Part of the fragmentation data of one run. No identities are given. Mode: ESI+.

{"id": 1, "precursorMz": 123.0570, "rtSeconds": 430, "Mz": [80.0518,83.0639,105.0689,123.0579], "RelativeIntensity": [100,18,13,100]}

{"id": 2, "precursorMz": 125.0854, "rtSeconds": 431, "Mz": [81.0532,83.0605,84.0454,84.0621,96.0448,125.0887], "RelativeIntensity": [38,100,64,35,12,67]}

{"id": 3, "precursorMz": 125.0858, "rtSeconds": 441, "Mz": [80.0576,81.0579,83.0294,83.0618,84.0576,97.0497,107.0554], "RelativeIntensity": [16,18,22,100,16,18,15]}

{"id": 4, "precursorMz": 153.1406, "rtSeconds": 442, "Mz": [83.0612,107.0632,110.0985,111.0831,125.1044,134.0571,153.1408], "RelativeIntensity": [5,9,8,12,11,8,100]}

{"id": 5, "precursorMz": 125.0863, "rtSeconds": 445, "Mz": [80.0605,83.0619,84.0672,96.0428,101.8582,125.0872], "RelativeIntensity": [18,39,18,15,34,100]}

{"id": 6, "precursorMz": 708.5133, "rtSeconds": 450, "Mz": [91.0557,93.0702,95.0856,119.0840,147.1196,161.1330,184.0778,251.0531,251.7558,252.0484,264.2710,269.0621,282.3196,307.1045,326.0131,327.0805,328.0869,350.4265,383.1416,384.1437,439.2057,440.2063,441.2088,495.2645,496.2653,497.2836,551.3340,552.3346,607.3939,608.3924,663.4702,664.4554,700.1490,705.8029,706.4417,708.5116], "RelativeIntensity": [8,5,4,6,18,5,5,21,4,5,7,5,11,7,4,81,9,4,70,8,65,25,6,100,15,6,25,10,32,23,12,16,5,6,7,18]}

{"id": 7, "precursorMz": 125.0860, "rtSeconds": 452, "Mz": [81.0599,83.0617,84.0653,97.0489,125.0846], "RelativeIntensity": [23,90,19,23,100]}

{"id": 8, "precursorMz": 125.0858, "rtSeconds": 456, "Mz": [80.0522,81.0549,83.0640,84.0451,107.0635,123.0603,125.0873], "RelativeIntensity": [13,9,100,17,8,11,47]}

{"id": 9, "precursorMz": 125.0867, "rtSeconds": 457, "Mz": [83.0620,84.0621,107.0751,125.0891], "RelativeIntensity": [100,36,8,34]}

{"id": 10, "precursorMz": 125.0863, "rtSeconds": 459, "Mz": [83.0629,84.0630,85.0556,94.0674,107.0611,108.0657,125.0868], "RelativeIntensity": [100,40,13,14,12,14,66]}

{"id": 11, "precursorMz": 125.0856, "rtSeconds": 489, "Mz": [83.0629,84.0644,85.0764,107.0606,108.0626,110.0681,116.9753,125.0845], "RelativeIntensity": [100,19,11,19,7,9,7,48]}

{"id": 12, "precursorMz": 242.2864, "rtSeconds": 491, "Mz": [97.0994,111.0684,124.0778,127.0323,129.0482,136.0826,138.1289,142.0798,186.0678,225.1382,228.1565,242.2888], "RelativeIntensity": [14,15,13,16,13,14,5,12,13,5,15,100]}

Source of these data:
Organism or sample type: Mus musculus
Acquired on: maXis
Preparation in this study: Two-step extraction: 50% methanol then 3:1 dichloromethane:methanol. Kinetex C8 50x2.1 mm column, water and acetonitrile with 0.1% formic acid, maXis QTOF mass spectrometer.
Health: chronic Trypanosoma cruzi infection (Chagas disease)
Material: heart tissue
Data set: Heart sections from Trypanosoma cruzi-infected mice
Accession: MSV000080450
